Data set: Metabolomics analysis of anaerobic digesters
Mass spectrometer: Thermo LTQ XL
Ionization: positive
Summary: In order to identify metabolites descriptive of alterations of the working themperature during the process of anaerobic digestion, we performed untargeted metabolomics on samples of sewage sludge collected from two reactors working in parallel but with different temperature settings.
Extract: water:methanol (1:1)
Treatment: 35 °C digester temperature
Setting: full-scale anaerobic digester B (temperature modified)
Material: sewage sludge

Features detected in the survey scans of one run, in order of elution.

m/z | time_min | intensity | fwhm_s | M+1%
170.128 | 15.34 | 2.4e4 | 12 | -
268.097 | 15.34 | 2.1e4 | 9 | -
104.107 | 15.34 | 1.1e4 | 9 | -
165.965 | 15.34 | 9.3e3 | 9 | -
200.034 | 15.35 | 1.6e4 | 27 | -
611.354 | 15.35 | 1.3e4 | 22 | -
83.060 | 15.35 | 1.1e4 | 28 | -
638.605 | 15.35 | 1.1e4 | 8 | -
204.994 | 15.37 | 1.1e4 | 12 | -
326.066 | 15.38 | 1.6e4 | 27 | -
81.520 | 15.38 | 1.2e4 | 5 | -
165.109 | 15.41 | 2.2e5 | 8 | 7
256.946 | 15.41 | 2.3e4 | 24 | -
572.942 | 15.41 | 1.4e4 | 5 | -
656.014 | 15.41 | 1.2e4 | 12 | -
496.956 | 15.41 | 1.1e4 | 12 | -
200.105 | 15.41 | 1.1e4 | 5 | -
391.284 | 15.41 | 1.1e4 | 15 | -
98.975 | 15.43 | 5.7e4 | 7 | -
109.076 | 15.43 | 9.1e3 | 9 | -
163.132 | 15.43 | 8.4e3 | 12 | -
325.072 | 15.44 | 1.6e4 | 13 | -
157.997 | 15.44 | 9.0e3 | 9 | -
326.068 | 15.45 | 1.7e4 | 7 | -
155.154 | 15.45 | 1.3e4 | 43 | -
158.980 | 15.45 | 1.1e4 | 18 | -
301.983 | 15.45 | 1.1e4 | 13 | -
200.019 | 15.47 | 6.0e4 | 10 | -
479.276 | 15.47 | 4.1e4 | 124 | 31
114.091 | 15.47 | 1.9e4 | 20 | -
647.410 | 15.47 | 1.6e4 | 8 | -
199.180 | 15.47 | 1.1e4 | 15 | -
257.967 | 15.47 | 9.6e3 | 8 | -
200.018 | 15.48 | 4.6e4 | 10 | -
112.895 | 15.48 | 1.6e4 | 17 | -
436.945 | 15.48 | 1.2e4 | 17 | -
60.057 | 15.48 | 1.1e4 | 10 | -
305.156 | 15.48 | 1.0e4 | 8 | -
157.999 | 15.48 | 8.8e3 | 35 | -
158.985 | 15.50 | 2.9e4 | 17 | -
572.941 | 15.50 | 1.1e4 | 7 | -
193.142 | 15.50 | 1.0e4 | 13 | -
655.814 | 15.51 | 1.3e4 | 13 | -
124.095 | 15.51 | 1.2e4 | 16 | -
259.060 | 15.51 | 1.2e4 | 34 | -
201.020 | 15.53 | 1.0e4 | 13 | -
655.614 | 15.53 | 8.6e3 | 12 | -
287.116 | 15.54 | 6.6e4 | 21 | -
212.086 | 15.54 | 1.0e4 | 6 | -
196.952 | 15.56 | 4.0e5 | 40 | -
200.027 | 15.56 | 4.1e4 | 22 | -
98.975 | 15.56 | 2.5e4 | 4 | -
325.073 | 15.56 | 1.7e4 | 6 | -
139.992 | 15.56 | 1.3e4 | 21 | -
159.999 | 15.56 | 1.3e4 | 12 | -
64.016 | 15.56 | 1.1e4 | 7 | -
267.171 | 15.56 | 9.9e3 | 8 | -
197.960 | 15.56 | 9.5e3 | 4 | -
590.425 | 15.56 | 9.4e3 | 11 | -
158.012 | 15.57 | 3.0e5 | 6 | -
165.109 | 15.57 | 2.4e5 | 17 | 5
153.089 | 15.57 | 1.7e4 | 44 | -
146.094 | 15.57 | 1.5e4 | 5 | -
199.001 | 15.57 | 9.8e3 | 23 | -
112.895 | 15.60 | 2.2e4 | 30 | -
105.042 | 15.60 | 1.4e4 | 8 | -
647.009 | 15.60 | 1.4e4 | 13 | -
638.404 | 15.60 | 1.1e4 | 8 | -
261.047 | 15.62 | 1.2e4 | 18 | -
302.305 | 15.62 | 1.1e4 | 23 | -
177.006 | 15.62 | 1.0e4 | 12 | -
200.105 | 15.62 | 9.9e3 | 18 | -
274.273 | 15.63 | 1.3e4 | 20 | -
207.159 | 15.63 | 9.6e3 | 12 | -
72.879 | 15.63 | 8.6e3 | 90 | -
96.921 | 15.65 | 2.0e4 | 17 | -
158.985 | 15.65 | 1.9e4 | 8 | -
118.086 | 15.65 | 1.5e4 | 9 | -
256.946 | 15.65 | 1.5e4 | 11 | -
286.119 | 15.65 | 1.4e4 | 10 | -
480.279 | 15.65 | 1.4e4 | 29 | -
81.520 | 15.66 | 1.4e4 | 12 | -
288.117 | 15.66 | 1.2e4 | 17 | -
158.981 | 15.66 | 1.2e4 | 17 | -
219.021 | 15.66 | 1.0e4 | 6 | -
243.287 | 15.66 | 1.0e4 | 11 | -
59.061 | 15.68 | 3.0e4 | 7 | -
117.113 | 15.68 | 1.9e4 | 9 | -
370.295 | 15.68 | 1.6e4 | 83 | -
98.000 | 15.68 | 1.3e4 | 12 | -
391.284 | 15.68 | 1.1e4 | 9 | -
496.956 | 15.68 | 9.9e3 | 12 | -
414.953 | 15.69 | 3.4e4 | 34 | -
191.022 | 15.69 | 1.3e4 | 7 | -
306.263 | 15.69 | 1.2e4 | 10 | -
647.210 | 15.71 | 1.8e4 | 6 | -
611.354 | 15.71 | 1.5e4 | 11 | -
163.132 | 15.71 | 1.1e4 | 5 | -
330.896 | 15.71 | 8.2e3 | 5 | -
158.012 | 15.72 | 2.7e5 | 66 | 4
98.975 | 15.72 | 5.4e4 | 11 | -
301.984 | 15.74 | 9.8e3 | 5 | -
165.050 | 15.75 | 1.5e4 | 30 | -
256.939 | 15.77 | 1.1e4 | 23 | -
81.987 | 15.78 | 5.3e4 | 121 | -
646.807 | 15.78 | 1.6e4 | 12 | -
268.097 | 15.80 | 2.8e4 | 18 | -
146.980 | 15.80 | 1.6e4 | 11 | -
164.123 | 15.80 | 1.1e4 | 9 | -
232.929 | 15.80 | 9.6e3 | 16 | -
301.008 | 15.80 | 9.4e3 | 7 | -
256.953 | 15.81 | 1.4e4 | 14 | -
159.999 | 15.81 | 1.3e4 | 38 | -
330.336 | 15.82 | 8.9e3 | 12 | -
243.287 | 15.84 | 1.2e4 | 17 | -
177.007 | 15.84 | 1.1e4 | 15 | -
193.142 | 15.84 | 9.6e3 | 25 | -
546.398 | 15.85 | 2.1e4 | 4 | -
647.409 | 15.85 | 1.9e4 | 8 | -
201.020 | 15.85 | 1.0e4 | 8 | -
436.252 | 15.85 | 8.7e3 | 12 | -
277.104 | 15.85 | 8.5e3 | 7 | -
287.116 | 15.87 | 7.8e4 | 23 | -
124.094 | 15.87 | 2.3e4 | 8 | -
146.093 | 15.87 | 1.9e4 | 12 | -
325.072 | 15.87 | 1.5e4 | 14 | -
90.525 | 15.87 | 1.2e4 | 30 | -
139.992 | 15.87 | 1.2e4 | 12 | -
167.110 | 15.87 | 8.3e3 | 13 | -
164.079 | 15.88 | 1.3e4 | 18 | -
164.140 | 15.88 | 1.3e4 | 24 | -
164.107 | 15.90 | 8.5e4 | 6 | -
200.019 | 15.90 | 5.0e4 | 8 | -
98.975 | 15.90 | 2.9e4 | 12 | -
146.099 | 15.90 | 9.8e3 | 10 | -
358.367 | 15.90 | 8.6e3 | 12 | -
165.109 | 15.91 | 2.0e5 | 29 | -
286.118 | 15.91 | 2.1e4 | 8 | -
61.047 | 15.91 | 1.1e4 | 21 | -
656.014 | 15.91 | 1.1e4 | 9 | -
572.941 | 15.91 | 9.7e3 | 4 | -
464.304 | 15.91 | 9.6e3 | 9 | -
168.123 | 15.91 | 8.5e3 | 12 | -
523.301 | 15.93 | 3.4e4 | 108 | -
326.066 | 15.93 | 1.6e4 | 28 | -
200.013 | 15.93 | 1.2e4 | 25 | -
167.963 | 15.93 | 9.1e3 | 11 | -
104.992 | 15.94 | 2.2e4 | 53 | -
391.284 | 15.94 | 1.2e4 | 18 | -
673.826 | 15.94 | 1.1e4 | 11 | -
164.098 | 15.94 | 1.1e4 | 19 | -
306.264 | 15.94 | 9.3e3 | 8 | -
200.018 | 15.96 | 2.4e4 | 10 | -
655.816 | 15.96 | 1.9e4 | 8 | -
81.520 | 15.96 | 1.2e4 | 17 | -
320.978 | 15.96 | 1.1e4 | 9 | -
199.001 | 15.96 | 1.1e4 | 44 | -
660.199 | 15.96 | 8.9e3 | 9 | -
647.008 | 15.96 | 8.7e3 | 12 | -
206.991 | 15.96 | 8.6e3 | 12 | -
567.327 | 15.97 | 2.5e4 | 9 | -
104.106 | 15.99 | 1.9e4 | 25 | -
183.047 | 16.00 | 2.3e4 | 17 | -
124.095 | 16.00 | 2.2e4 | 13 | -
105.042 | 16.00 | 1.9e4 | 51 | -
59.062 | 16.00 | 9.4e3 | 10 | -
356.472 | 16.02 | 1.6e4 | 9 | -
124.086 | 16.02 | 1.3e4 | 12 | -
503.376 | 16.03 | 8.7e3 | 7 | -
117.113 | 16.05 | 2.0e4 | 9 | -
611.354 | 16.05 | 1.4e4 | 52 | -
256.939 | 16.05 | 1.2e4 | 16 | -
200.105 | 16.05 | 1.1e4 | 12 | -
200.027 | 16.06 | 3.5e4 | 34 | -
279.158 | 16.06 | 2.6e4 | 7 | -
664.618 | 16.06 | 2.0e4 | 11 | -
201.020 | 16.06 | 1.1e4 | 12 | -
673.222 | 16.06 | 9.7e3 | 10 | -
150.094 | 16.06 | 8.5e3 | 6 | -
109.076 | 16.06 | 8.3e3 | 13 | -
146.980 | 16.09 | 1.5e4 | 4 | -
112.896 | 16.09 | 1.1e4 | 9 | -
164.114 | 16.11 | 3.0e4 | 6 | -
330.896 | 16.11 | 1.2e4 | 24 | -
325.072 | 16.12 | 2.0e4 | 22 | -
256.946 | 16.12 | 8.5e3 | 7 | -
158.986 | 16.14 | 2.1e4 | 36 | -
647.209 | 16.14 | 1.2e4 | 9 | -
306.263 | 16.14 | 9.4e3 | 8 | -
274.274 | 16.14 | 8.3e3 | 7 | -
88.075 | 16.15 | 1.2e5 | 226 | -
83.060 | 16.15 | 1.3e4 | 7 | -
158.987 | 16.15 | 1.2e4 | 5 | -
200.031 | 16.15 | 1.1e4 | 24 | -
262.041 | 16.15 | 1.1e4 | 10 | -
391.224 | 16.15 | 9.7e3 | 6 | -
199.188 | 16.15 | 9.2e3 | 13 | -
200.041 | 16.16 | 1.2e4 | 15 | -
436.944 | 16.18 | 1.0e4 | 31 | -
90.525 | 16.18 | 9.7e3 | 19 | -
